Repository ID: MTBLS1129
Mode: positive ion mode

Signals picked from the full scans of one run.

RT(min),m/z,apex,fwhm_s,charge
0.06,282.910,2.8e3,7,-
0.07,263.932,2.8e3,3,-
0.10,258.982,2.5e3,4,-
0.10,291.968,3.8e3,13,-
0.11,230.893,3.7e3,3,-
0.11,260.925,2.4e3,8,-
0.12,271.920,3.8e3,4,-
0.13,231.910,4.5e3,11,-
0.13,165.049,4.1e3,6,-
0.13,220.169,3.5e3,4,-
0.13,259.981,2.3e3,10,-
0.14,218.151,1.2e4,3,-
0.14,177.951,3.7e3,15,-
0.15,255.003,4.5e3,9,-
0.17,258.979,2.5e3,3,-
0.20,220.169,3.4e3,7,-
0.20,282.910,2.8e3,7,-
0.21,126.990,3.0e3,14,-
0.22,258.982,2.5e3,4,-
0.22,263.932,3.1e3,6,-
0.26,139.989,1.8e4,2,-
0.26,98.961,4.6e3,2,-
0.26,296.122,4.1e3,2,-
0.26,230.889,3.8e3,4,-
0.27,301.116,1.1e4,1,-
0.27,322.142,8.6e3,2,-
0.27,303.114,8.4e3,2,-
0.27,261.140,7.0e3,1,-
0.27,299.116,5.9e3,1,-
0.27,257.128,5.8e3,2,-
0.27,324.137,3.4e3,2,-
0.27,236.992,2.8e3,2,-
0.28,267.146,1.0e4,2,-
0.30,146.167,2.0e4,3,1
0.30,215.224,1.8e4,2,1
0.30,208.090,3.1e3,2,-
0.30,317.016,2.3e3,2,-
0.30,204.047,1.1e4,2,-
0.30,145.007,6.8e3,2,-
0.30,186.037,5.4e3,2,-
0.30,318.029,3.4e3,1,-
0.30,168.026,3.1e3,2,-
0.30,262.959,2.5e3,2,-
0.31,146.031,1.8e4,2,-
0.31,151.036,1.5e4,2,1
0.31,239.969,1.3e4,2,-
0.31,82.014,1.2e4,2,-
0.31,262.010,1.1e4,2,-
0.31,198.942,1.1e4,2,-
0.31,100.548,8.1e3,2,-
0.31,124.041,7.7e3,1,-
0.31,125.040,6.1e3,2,-
0.31,341.104,5.4e3,2,-
0.31,126.998,4.0e3,2,-
0.31,323.093,3.8e3,2,-
0.31,177.572,3.7e3,1,-
0.31,168.564,3.7e3,2,-
0.31,164.067,3.6e3,2,-
0.31,300.077,3.2e3,1,-
0.31,73.531,2.4e3,2,-
0.31,342.106,4.9e3,1,-
0.31,310.187,2.4e3,2,-
0.32,84.080,1.1e4,1,-
0.32,188.176,6.6e3,2,-
0.32,404.997,1.8e4,1,-
0.32,420.973,1.8e4,1,-
0.32,288.923,1.1e4,1,-
0.32,236.907,9.6e3,1,-
0.32,436.953,7.6e3,2,-
0.32,459.104,6.1e3,1,-
0.32,327.055,5.6e3,1,-
0.32,388.862,5.2e3,1,-
0.32,158.965,4.1e3,2,-
0.32,424.898,3.6e3,1,-
0.32,178.058,3.0e3,2,-
0.32,139.917,2.6e3,1,-
0.32,171.150,2.6e3,2,-
0.32,608.965,2.4e3,3,-
0.33,578.942,2.1e4,1,-
0.33,594.916,1.8e4,1,-
0.33,614.819,1.6e4,1,-
0.33,510.955,1.4e4,1,-
0.33,225.026,1.3e4,1,-
0.33,174.938,1.2e4,2,-
0.33,456.849,1.0e4,1,-
0.33,530.856,1.0e4,1,-
0.33,291.016,9.6e3,1,-
0.33,526.929,9.5e3,1,-
0.33,472.824,9.3e3,1,-
0.33,378.904,8.0e3,1,-
0.33,446.893,7.0e3,1,-
0.33,189.160,6.9e3,2,-
0.33,540.813,6.3e3,1,-
0.33,524.836,5.9e3,1,-
0.33,361.001,5.8e3,1,-
0.33,376.975,5.4e3,2,-
0.33,106.950,5.4e3,1,-
0.33,548.829,5.0e3,1,-
0.33,200.042,4.9e3,2,-
0.33,608.801,4.5e3,1,-
